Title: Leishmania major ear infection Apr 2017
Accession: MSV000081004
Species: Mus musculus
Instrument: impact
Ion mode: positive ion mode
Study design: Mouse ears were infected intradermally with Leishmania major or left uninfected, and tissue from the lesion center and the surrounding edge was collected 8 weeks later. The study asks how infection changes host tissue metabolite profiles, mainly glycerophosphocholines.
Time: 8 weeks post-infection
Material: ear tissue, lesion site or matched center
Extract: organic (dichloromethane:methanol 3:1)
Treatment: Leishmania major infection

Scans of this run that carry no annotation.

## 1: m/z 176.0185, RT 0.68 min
#m/z abundance
79.001 0.062
84.089 0.068
84.967 1.000
88.962 0.085
89.944 0.062
97.014 0.087
100.999 0.254
102.978 0.130
104.004 0.076
107.000 0.099
109.037 0.066
119.011 0.078
124.026 0.074
124.981 0.111
125.008 0.122
131.009 0.072
133.072 0.093
134.943 0.099
138.955 0.097
138.966 0.091
143.018 0.066
152.956 0.171
153.965 0.068
156.962 0.279
158.006 0.076
158.974 0.279
164.993 0.072
170.972 0.221

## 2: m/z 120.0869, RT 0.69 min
#m/z abundance
78.993 0.172
79.063 0.109
84.951 0.077
84.967 0.438
91.060 0.323
92.066 0.073
93.062 0.089
95.056 0.134
97.000 0.393
99.006 0.089
102.037 0.045
102.978 0.064
103.060 0.847
104.020 0.093
104.063 0.080
104.998 0.061
105.033 0.086
105.050 0.169
105.075 0.089
106.002 0.134
107.000 0.086
115.013 0.096
118.072 0.150
120.087 1.000

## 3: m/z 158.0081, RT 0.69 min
#m/z abundance
76.991 0.019
79.004 0.112
90.952 0.048
94.994 0.031
97.015 0.083
97.968 0.039
104.004 0.139
105.002 0.019
106.975 0.023
106.998 0.092
113.006 0.021
115.024 0.024
115.974 0.062
124.908 0.027
124.979 0.067
125.008 0.080
125.965 0.020
126.976 0.026
133.986 0.645
134.945 0.042
135.005 0.024
135.947 0.037
142.962 0.037
142.990 1.000
143.990 0.067
145.978 0.022
152.960 0.042
152.997 0.042

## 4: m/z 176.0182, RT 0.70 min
#m/z abundance
79.003 0.157
84.967 1.000
88.958 0.170
95.014 0.072
97.012 0.081
104.005 0.094
106.924 0.067
106.997 0.107
108.007 0.065
111.020 0.083
116.983 0.087
120.915 0.072
125.009 0.132
133.984 0.065
134.947 0.107
134.983 0.163
135.001 0.143
138.961 0.103
144.991 0.096
145.958 0.076
150.957 0.094
151.077 0.089
152.958 0.154
156.967 0.613
158.975 0.168
160.083 0.121
160.981 0.076
170.971 0.255

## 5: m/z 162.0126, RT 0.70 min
#m/z abundance
84.049 0.039
84.967 0.209
94.966 0.069
95.017 0.065
97.000 0.086
99.062 0.082
102.097 0.073
104.002 0.045
106.073 0.043
110.980 0.045
114.006 0.041
115.006 0.086
116.935 0.090
117.014 0.056
118.068 0.034
122.022 0.047
124.904 0.048
124.981 0.037
128.980 0.045
133.985 0.203
134.065 0.052
134.946 0.181
142.897 0.075
142.990 1.000
143.994 0.050
146.986 0.048
152.957 0.106
154.955 0.058

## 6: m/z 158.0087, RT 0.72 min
#m/z abundance
74.938 0.021
79.004 0.095
85.992 0.022
90.955 0.025
94.997 0.033
97.015 0.102
97.975 0.017
104.003 0.146
106.971 0.026
106.999 0.041
113.009 0.019
115.974 0.073
116.934 0.022
116.978 0.033
124.981 0.112
125.009 0.130
133.985 0.444
134.947 0.057
134.985 0.022
136.937 0.022
136.956 0.016
138.954 0.019
142.990 1.000
143.991 0.080
144.989 0.044
151.995 0.032
152.960 0.049
153.962 0.017

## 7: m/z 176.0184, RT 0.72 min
#m/z abundance
79.004 0.348
84.967 1.000
88.960 0.193
88.984 0.199
96.989 0.149
97.009 0.193
100.997 0.186
104.962 0.143
106.985 0.161
110.019 0.205
116.943 0.168
116.964 0.149
118.950 0.155
120.967 0.217
122.025 0.342
124.833 0.161
126.012 0.149
129.955 0.273
135.005 0.615
138.039 0.199
140.971 0.149
152.957 0.379
156.968 0.652
159.073 0.193
168.826 0.168
170.969 0.149
171.968 0.161
172.974 0.224

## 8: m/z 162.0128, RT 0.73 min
#m/z abundance
76.033 0.047
78.988 0.049
84.091 0.064
84.968 0.189
85.992 0.057
90.951 0.036
95.003 0.079
96.946 0.053
97.013 0.045
99.002 0.068
101.076 0.053
102.978 0.051
104.003 0.408
116.994 0.057
120.088 0.051
123.085 0.040
125.981 0.051
128.994 0.045
132.976 0.049
133.987 0.192
134.950 0.032
140.956 0.038
142.990 1.000
147.000 0.043
152.964 0.043
155.089 0.057

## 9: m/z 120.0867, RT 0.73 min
#m/z abundance
78.995 0.223
84.967 0.063
91.060 0.089
92.065 0.026
93.076 0.069
94.073 0.073
95.057 0.089
97.003 0.427
98.003 0.042
102.976 0.081
103.032 0.055
103.060 1.000
104.003 0.059
105.050 0.271
105.073 0.051
106.001 0.069
115.014 0.059
120.085 0.577

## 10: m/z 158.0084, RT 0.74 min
#m/z abundance
74.958 0.025
79.000 0.055
83.061 0.018
84.966 0.018
95.000 0.037
96.129 0.023
97.014 0.140
97.956 0.019
104.002 0.104
106.973 0.023
106.998 0.060
113.970 0.020
115.012 0.016
115.975 0.037
124.980 0.091
125.008 0.067
131.010 0.015
131.983 0.027
132.102 0.018
133.936 0.015
133.986 0.482
134.112 0.019
134.946 0.043
134.985 0.095
142.990 1.000
143.990 0.146
152.957 0.060
158.005 0.018

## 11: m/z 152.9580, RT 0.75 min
#m/z abundance
79.007 0.365
79.025 0.099
79.062 0.095
87.964 0.073
88.960 0.142
88.986 0.113
88.999 0.088
93.017 0.120
94.998 0.172
97.014 0.500
100.998 0.109
104.005 0.124
107.002 0.193
110.041 0.164
110.983 0.058
116.938 0.336
122.001 0.095
122.980 0.084
125.007 0.117
125.065 0.109
129.990 0.095
133.984 0.128
134.946 1.000
135.035 0.248
137.024 0.066
141.016 0.099
142.994 0.131
152.960 0.923

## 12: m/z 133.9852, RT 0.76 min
#m/z abundance
74.940 0.050
79.006 0.051
84.968 0.047
85.995 0.047
87.001 0.109
88.960 0.064
91.061 0.034
95.000 0.110
97.011 0.078
104.004 0.303
104.916 0.065
104.968 0.039
105.003 0.113
106.968 0.045
111.019 0.039
113.016 0.050
114.008 0.039
115.024 0.047
115.980 0.068
116.938 0.163
117.007 0.048
117.959 0.036
124.854 0.033
124.941 0.036
124.980 0.452
133.986 1.000

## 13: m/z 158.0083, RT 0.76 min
#m/z abundance
74.939 0.023
78.993 0.024
79.005 0.081
84.055 0.018
84.965 0.036
94.996 0.025
97.014 0.146
97.965 0.022
97.980 0.029
104.003 0.159
106.969 0.032
106.999 0.077
113.007 0.029
115.014 0.020
115.973 0.050
116.981 0.038
124.980 0.148
125.008 0.069
125.981 0.027
133.985 0.572
134.156 0.018
134.947 0.083
142.990 1.000
143.084 0.026
143.969 0.030
143.988 0.059
144.985 0.047
152.959 0.098

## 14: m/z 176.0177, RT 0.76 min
#m/z abundance
79.004 0.125
84.966 1.000
97.013 0.326
100.081 0.073
101.000 0.140
106.999 0.306
116.980 0.123
117.932 0.078
120.091 0.080
120.959 0.090
124.980 0.063
128.954 0.063
130.005 0.073
133.073 0.088
134.945 0.140
135.002 0.100
138.957 0.110
147.001 0.123
149.978 0.088
150.958 0.078
151.942 0.070
152.956 0.195
152.979 0.065
156.969 0.223
158.977 0.173
159.009 0.063
165.008 0.088
170.969 0.198

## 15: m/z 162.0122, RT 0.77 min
#m/z abundance
84.971 0.232
85.977 0.094
91.057 0.070
94.998 0.107
95.958 0.068
95.999 0.085
96.998 0.116
104.002 0.295
105.002 0.082
106.970 0.189
109.933 0.068
111.151 0.073
113.010 0.063
122.014 0.080
123.011 0.065
126.973 0.092
133.986 1.000
134.947 0.172
134.982 0.085
136.950 0.070
138.022 0.068
142.955 0.082
142.990 0.833
143.146 0.104
143.997 0.186
144.941 0.082
151.021 0.065
152.955 0.174

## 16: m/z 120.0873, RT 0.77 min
#m/z abundance
75.038 0.086
77.047 0.081
78.992 0.189
84.966 0.142
91.063 0.136
92.063 0.067
93.061 0.047
93.076 0.067
93.935 0.089
94.033 0.042
95.001 0.089
95.056 0.089
97.002 0.539
97.996 0.058
102.978 0.061
103.061 1.000
103.127 0.083
104.999 0.122
105.052 0.272
105.077 0.078
115.010 0.078
116.009 0.075
118.070 0.083
120.088 0.794

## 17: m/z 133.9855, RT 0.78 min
#m/z abundance
74.941 0.082
79.007 0.035
81.985 0.041
84.969 0.038
85.994 0.075
86.099 0.036
88.959 0.054
91.003 0.025
95.000 0.105
97.016 0.156
104.002 0.284
105.006 0.048
107.015 0.035
108.968 0.035
110.151 0.042
113.008 0.039
115.977 0.161
116.114 0.037
116.939 0.136
118.039 0.030
123.915 0.019
124.981 0.238
125.006 0.026
125.979 0.042
128.991 0.030
133.986 1.000

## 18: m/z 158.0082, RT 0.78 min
#m/z abundance
79.004 0.064
94.999 0.050
97.015 0.121
97.966 0.061
107.969 0.022
113.008 0.035
115.012 0.025
115.974 0.055
117.005 0.024
118.950 0.052
124.979 0.243
125.010 0.089
125.980 0.033
126.002 0.025
132.085 0.021
133.986 0.622
134.074 0.022
134.135 0.024
134.154 0.028
134.945 0.078
134.984 0.020
136.957 0.021
141.933 0.024
142.990 1.000
143.989 0.073
145.930 0.021
151.988 0.026
152.957 0.044

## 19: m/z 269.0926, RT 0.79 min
#m/z abundance
84.968 0.148
94.043 0.043
110.040 0.070
119.041 0.088
136.066 0.220
137.052 1.000
138.057 0.041
145.023 0.046
147.123 0.053
152.060 0.283
153.028 0.050
159.043 0.077
198.970 0.077
200.951 0.074
212.927 0.050
213.927 0.048
216.947 0.045
222.946 0.062
228.936 0.060
229.116 0.057
234.951 0.050
235.952 0.199
238.921 0.052
239.934 0.105
246.905 0.077
250.983 0.043
256.941 0.050
264.917 0.105

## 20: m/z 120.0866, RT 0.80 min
#m/z abundance
77.045 0.124
78.993 0.213
84.969 0.133
91.063 0.165
93.077 0.101
94.995 0.046
96.015 0.062
97.002 1.000
98.001 0.046
102.954 0.085
103.059 0.374
103.102 0.030
104.000 0.048
104.065 0.078
105.050 0.154
106.049 0.028
110.987 0.050
115.009 0.103
120.089 0.688

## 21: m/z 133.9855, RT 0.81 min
#m/z abundance
78.993 0.026
79.005 0.048
84.967 0.057
86.970 0.033
89.002 0.022
93.030 0.027
94.999 0.065
97.006 0.093
97.967 0.032
98.967 0.032
103.965 0.034
104.002 0.163
104.950 0.025
105.004 0.068
106.972 0.170
113.007 0.070
113.041 0.029
115.975 0.166
116.940 0.056
116.972 0.026
120.932 0.022
124.981 0.192
125.080 0.028
125.976 0.046
128.943 0.023
128.964 0.024
128.993 0.025
133.985 1.000

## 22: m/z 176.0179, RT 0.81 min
#m/z abundance
79.002 0.436
84.967 1.000
86.958 0.071
89.000 0.099
94.997 0.138
95.017 0.113
97.004 0.216
103.026 0.078
104.016 0.074
107.000 0.270
110.969 0.078
116.986 0.149
121.002 0.092
125.009 0.082
134.944 0.230
134.986 0.121
138.960 0.280
142.972 0.085
143.990 0.110
149.018 0.121
152.958 0.344
154.012 0.085
154.991 0.074
156.968 0.383
157.957 0.099
158.008 0.085
158.970 0.145
170.962 0.333

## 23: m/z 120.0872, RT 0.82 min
#m/z abundance
78.998 0.085
80.056 0.095
84.953 0.069
84.967 0.340
91.063 0.353
93.075 0.039
94.996 0.095
95.056 0.141
97.000 0.353
103.062 1.000
104.005 0.131
104.065 0.069
105.048 0.052
105.995 0.072
110.021 0.108
115.013 0.160
117.010 0.078
120.088 0.958

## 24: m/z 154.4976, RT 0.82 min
#m/z abundance
78.990 0.142
81.071 0.134
85.992 0.064
91.956 0.058
94.998 0.087
97.003 0.195
104.002 0.131
105.996 0.116
106.012 0.058
108.941 0.090
109.046 0.073
110.985 0.052
113.006 0.110
116.935 0.076
124.057 0.105
124.981 0.131
125.970 0.067
131.008 0.177
133.986 0.491
134.139 0.096
134.154 0.096
134.950 0.073
135.003 0.090
135.942 0.084
142.991 1.000
146.978 0.058
146.998 0.067
152.959 0.110

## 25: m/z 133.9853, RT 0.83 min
#m/z abundance
79.006 0.049
80.983 0.022
86.105 0.025
89.003 0.029
91.062 0.022
95.998 0.032
97.004 0.072
98.982 0.049
100.998 0.026
104.005 0.111
105.011 0.041
105.078 0.025
106.970 0.031
107.000 0.033
108.968 0.025
111.016 0.027
113.008 0.069
115.009 0.022
115.978 0.077
116.011 0.032
116.075 0.024
116.138 0.023
116.938 0.081
124.951 0.022
124.982 0.283
125.009 0.023
128.993 0.023
133.986 1.000

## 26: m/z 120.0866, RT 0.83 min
#m/z abundance
77.046 0.143
78.993 0.300
84.966 0.394
90.956 0.064
91.059 0.146
93.065 0.070
94.992 0.096
95.059 0.079
97.002 0.408
99.000 0.120
101.022 0.067
102.979 0.108
103.060 1.000
104.007 0.096
104.064 0.064
105.000 0.061
105.052 0.277
105.998 0.099
116.012 0.096
118.073 0.067
120.086 0.790

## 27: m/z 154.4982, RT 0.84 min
#m/z abundance
79.064 0.052
88.960 0.042
90.957 0.042
96.054 0.034
97.000 0.109
99.009 0.054
104.001 0.273
104.021 0.054
106.974 0.061
115.975 0.172
118.935 0.074
124.979 0.128
125.005 0.036
126.012 0.036
127.974 0.047
133.962 0.038
133.986 0.674
134.940 0.040
135.004 0.096
135.948 0.058
136.946 0.031
142.969 0.054
142.990 1.000
143.021 0.024
143.063 0.027
143.118 0.034
143.136 0.051
143.870 0.036

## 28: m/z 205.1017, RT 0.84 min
#m/z abundance
84.965 0.143
88.999 0.097
90.954 0.097
95.025 0.118
106.987 0.118
117.060 0.291
118.070 1.000
120.970 0.135
120.989 0.135
125.012 0.122
130.071 0.135
134.949 0.110
138.972 0.110
141.963 0.131
143.079 0.371
144.086 0.232
146.065 0.502
157.000 0.198
165.984 0.135
171.071 0.177
172.085 0.114
174.989 0.380
176.986 0.139
182.989 0.105
184.966 0.118
185.973 0.131
188.070 0.122
200.996 0.274

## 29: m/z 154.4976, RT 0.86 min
#m/z abundance
79.004 0.117
81.076 0.048
87.002 0.037
98.004 0.085
99.006 0.076
99.062 0.043
104.004 0.479
105.000 0.080
106.000 0.067
106.972 0.113
108.087 0.039
108.964 0.050
109.036 0.061
113.008 0.065
115.978 0.056
117.946 0.072
120.963 0.059
121.032 0.072
124.982 0.139
126.101 0.041
133.985 0.384
134.945 0.111
136.951 0.100
142.952 0.050
142.990 1.000
143.989 0.069
146.975 0.065
152.957 0.180

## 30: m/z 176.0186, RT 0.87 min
#m/z abundance
79.000 0.084
84.968 1.000
85.977 0.084
95.017 0.108
96.033 0.075
97.013 0.217
98.984 0.116
100.996 0.070
102.977 0.431
116.982 0.089
125.008 0.188
128.993 0.101
134.945 0.130
134.985 0.161
135.008 0.079
138.954 0.104
139.030 0.135
142.964 0.092
144.006 0.079
144.986 0.231
149.016 0.111
152.958 0.335
156.932 0.072
156.967 0.472
157.974 0.118
158.981 0.094
170.971 0.135
172.998 0.072

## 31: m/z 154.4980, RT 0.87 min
#m/z abundance
78.992 0.214
84.088 0.051
85.955 0.070
85.992 0.082
86.952 0.063
94.998 0.191
96.025 0.065
97.000 0.191
97.017 0.054
104.002 0.280
106.970 0.110
111.083 0.063
115.964 0.065
116.005 0.054
116.941 0.063
120.032 0.068
124.978 0.142
127.985 0.056
133.962 0.112
133.986 0.602
135.005 0.084
136.095 0.056
138.964 0.061
141.006 0.084
142.991 1.000
147.005 0.068
151.991 0.089
152.957 0.168

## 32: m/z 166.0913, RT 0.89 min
#m/z abundance
77.047 0.016
79.062 0.054
84.968 0.311
91.062 0.039
93.078 0.080
95.057 0.015
97.005 0.015
102.977 0.109
103.061 0.366
104.065 0.026
105.050 0.044
107.061 0.013
115.010 0.013
119.080 0.018
120.087 1.000
120.987 0.024
121.090 0.070
125.992 0.010
131.057 0.015
134.947 0.013
134.985 0.015
142.990 0.023
143.987 0.023
156.984 0.011

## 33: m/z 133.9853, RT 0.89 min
#m/z abundance
84.967 0.064
85.994 0.044
87.107 0.056
88.963 0.044
88.998 0.030
97.002 0.061
97.967 0.035
97.999 0.038
102.976 0.029
104.003 0.288
106.015 0.035
106.969 0.069
107.959 0.030
113.009 0.034
115.974 0.134
116.939 0.070
117.970 0.044
124.981 0.138
128.990 0.035
133.985 1.000

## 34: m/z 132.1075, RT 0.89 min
#m/z abundance
84.968 1.000
86.103 0.138
90.958 0.057
94.996 0.062
97.001 0.067
97.966 0.079
99.010 0.088
102.978 0.381
103.980 0.048
104.993 0.071
106.001 0.076
106.973 0.083
115.976 0.074
122.024 0.076
129.954 0.057
132.109 0.052

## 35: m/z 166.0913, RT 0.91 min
#m/z abundance
74.962 0.016
79.063 0.043
84.968 0.313
91.062 0.044
93.077 0.058
95.058 0.021
102.978 0.042
103.061 0.378
104.063 0.037
105.052 0.043
107.054 0.024
120.087 1.000
120.986 0.020
121.090 0.080
134.981 0.025
138.997 0.012
142.992 0.014
143.991 0.034

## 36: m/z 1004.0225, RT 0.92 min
#m/z abundance
84.088 1.000
84.973 0.115
85.090 0.069
86.101 0.145
102.956 0.060
102.981 0.147
120.987 0.064
190.048 0.067
247.937 0.046
259.925 0.062
269.849 0.046
283.988 0.055
433.953 0.051
470.298 0.051
554.748 0.048
579.166 0.060
707.026 0.080
724.322 0.078
764.619 0.041
805.091 0.080
871.189 0.053
872.569 0.060
903.096 0.048
910.619 0.048
921.995 0.067
943.982 0.595
944.942 0.055
945.003 0.124

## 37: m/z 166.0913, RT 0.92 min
#m/z abundance
77.046 0.013
79.062 0.064
84.967 0.374
91.062 0.031
93.077 0.042
95.024 0.013
95.056 0.023
97.003 0.013
102.977 0.113
103.061 0.430
104.063 0.025
105.051 0.068
105.999 0.010
107.054 0.035
118.072 0.013
120.087 1.000
120.986 0.042
121.090 0.060
134.983 0.016
138.998 0.036
142.989 0.031
143.989 0.020

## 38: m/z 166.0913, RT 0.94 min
#m/z abundance
77.047 0.013
79.062 0.046
84.967 0.453
91.061 0.052
93.076 0.092
95.055 0.017
97.000 0.016
102.976 0.039
103.061 0.451
104.065 0.032
105.051 0.074
107.056 0.031
119.081 0.028
120.087 1.000
120.987 0.011
121.090 0.096
134.984 0.022
142.992 0.015
143.989 0.030
144.986 0.012
154.992 0.014
166.089 0.017

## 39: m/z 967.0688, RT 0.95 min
#m/z abundance
92.041 0.055
108.037 0.044
134.032 0.044
173.996 0.063
175.988 0.114
226.001 0.046
236.965 0.055
245.944 0.064
247.932 0.091
250.912 0.061
321.923 0.055
350.983 0.055
453.943 0.061
496.932 0.049
523.967 0.063
545.947 0.061
565.970 0.123
666.030 0.046
677.982 0.068
688.199 0.048
729.664 0.046
769.968 0.069
782.676 0.058
789.990 0.186
790.999 0.087
921.913 0.075
922.010 1.000
923.014 0.198

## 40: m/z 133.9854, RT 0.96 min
#m/z abundance
74.938 0.049
79.005 0.063
87.000 0.037
87.050 0.025
88.052 0.038
91.003 0.036
92.958 0.031
94.998 0.069
95.995 0.037
97.003 0.060
97.014 0.067
98.001 0.031
104.003 0.359
104.983 0.029
105.006 0.095
105.934 0.027
106.074 0.063
106.971 0.119
111.030 0.044
112.014 0.034
115.975 0.159
116.938 0.176
116.970 0.031
123.023 0.038
124.980 0.323
133.985 1.000

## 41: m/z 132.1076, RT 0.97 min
#m/z abundance
84.967 1.000
86.104 0.225
90.912 0.044
95.002 0.098
97.001 0.120
102.916 0.038
102.978 0.169
104.003 0.147
105.006 0.042
106.000 0.068
111.013 0.036
115.976 0.143
116.937 0.032
117.964 0.032
120.985 0.086
124.981 0.102
125.045 0.058

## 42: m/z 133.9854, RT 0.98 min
#m/z abundance
78.991 0.049
79.007 0.077
79.064 0.035
80.021 0.035
81.040 0.045
86.964 0.030
88.989 0.052
94.999 0.111
97.004 0.152
97.963 0.040
99.004 0.025
104.003 0.268
104.046 0.037
105.010 0.057
106.974 0.055
108.030 0.052
109.070 0.035
115.970 0.079
116.939 0.039
124.982 0.131
125.009 0.064
131.980 0.045
133.985 1.000

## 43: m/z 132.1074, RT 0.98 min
#m/z abundance
78.994 0.059
84.967 1.000
85.035 0.022
86.106 0.210
86.969 0.054
87.989 0.058
90.956 0.074
94.999 0.043
102.974 0.151
104.003 0.348
105.013 0.048
105.047 0.028
105.998 0.059
106.062 0.058
106.962 0.071
108.919 0.033
108.993 0.046
116.078 0.058
120.989 0.093
123.019 0.063
124.977 0.061
125.967 0.045

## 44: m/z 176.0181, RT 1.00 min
#m/z abundance
78.992 0.098
79.005 0.261
79.030 0.072
84.967 1.000
88.966 0.116
97.016 0.267
102.978 0.157
104.005 0.107
106.999 0.167
118.073 0.101
119.008 0.094
122.956 0.069
126.978 0.088
130.059 0.119
131.010 0.195
132.013 0.091
134.954 0.091
135.999 0.126
138.959 0.138
138.972 0.160
142.991 0.101
148.982 0.094
152.963 0.157
156.971 0.528
158.971 0.185
162.013 0.085
168.977 0.101
170.961 0.167

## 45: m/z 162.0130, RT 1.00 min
#m/z abundance
84.968 0.490
87.003 0.073
89.000 0.054
92.954 0.080
95.000 0.148
96.943 0.065
97.003 0.174
98.979 0.060
100.040 0.119
104.004 0.316
104.058 0.086
106.969 0.073
111.970 0.067
118.011 0.070
118.952 0.104
124.980 0.231
128.988 0.060
132.012 0.057
133.987 0.409
134.067 0.086
134.161 0.114
134.987 0.054
138.940 0.083
142.990 1.000
143.953 0.091
143.993 0.111
145.957 0.088
152.935 0.067

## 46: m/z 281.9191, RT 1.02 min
#m/z abundance
105.049 0.059
154.967 0.065
155.042 0.069
192.976 0.072
197.924 0.063
200.947 0.061
202.957 0.076
203.823 0.085
203.949 0.056
204.944 0.163
207.061 0.091
208.880 0.067
215.926 0.074
219.040 0.065
222.042 0.067
228.894 0.056
230.933 0.089
238.925 0.061
242.930 0.076
243.900 0.059
244.946 0.069
254.907 0.061
255.890 0.106
263.910 1.000
264.908 0.206
265.910 0.106
269.915 0.072
281.920 0.126

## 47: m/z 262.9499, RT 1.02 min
#m/z abundance
78.993 0.136
84.969 0.521
102.969 0.154
116.079 0.163
116.943 0.127
127.013 0.190
133.985 0.240
140.983 0.109
142.987 0.231
144.994 0.208
145.054 0.118
168.938 0.127
170.969 0.208
186.940 0.186
188.982 0.149
191.945 0.127
193.942 0.127
196.924 0.145
198.938 0.285
200.954 0.177
204.950 0.172
234.957 1.000
236.920 0.249
244.947 0.222
252.968 0.471
254.905 0.122
255.120 0.113
261.129 0.122

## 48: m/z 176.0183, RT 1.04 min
#m/z abundance
79.005 0.186
84.967 1.000
88.959 0.106
95.095 0.081
97.014 0.203
99.011 0.139
102.974 0.158
113.990 0.097
116.937 0.125
120.031 0.144
120.957 0.192
125.009 0.203
134.948 0.144
137.025 0.081
138.967 0.156
141.010 0.089
143.987 0.081
144.986 0.142
145.003 0.119
149.017 0.153
156.969 0.717
157.972 0.106
158.973 0.189
164.973 0.106
170.953 0.114
171.970 0.083
172.938 0.128
172.971 0.100

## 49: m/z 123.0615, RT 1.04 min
#m/z abundance
78.043 0.257
78.999 0.143
79.048 0.139
80.058 1.000
81.062 0.183
85.952 0.070
88.031 0.104
92.015 0.113
95.057 0.209
96.050 0.270
104.004 0.478
105.013 0.148
106.058 0.104
106.971 0.122
107.993 0.048
115.973 0.156
117.012 0.135
123.061 0.861

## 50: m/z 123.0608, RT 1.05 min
#m/z abundance
78.042 0.102
78.989 0.227
79.006 0.134
79.062 0.218
80.057 0.556
84.965 0.139
86.973 0.107
94.999 0.153
95.054 0.079
96.053 0.389
96.999 0.111
97.013 0.231
105.077 0.107
106.970 0.162
115.977 0.167
123.060 1.000

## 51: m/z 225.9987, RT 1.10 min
#m/z abundance
84.967 0.665
88.962 0.080
89.955 0.087
114.971 0.070
116.950 0.098
119.086 0.084
128.954 0.087
132.983 0.087
138.969 0.199
146.961 0.084
147.002 0.115
154.086 0.070
156.981 0.143
157.989 0.080
160.916 0.080
165.984 0.094
173.018 0.073
174.991 0.479
176.988 0.091
177.014 0.122
184.973 1.000
188.977 0.220
191.929 0.094
198.961 0.098
202.983 0.147
207.990 0.084
213.005 0.101
219.099 0.073
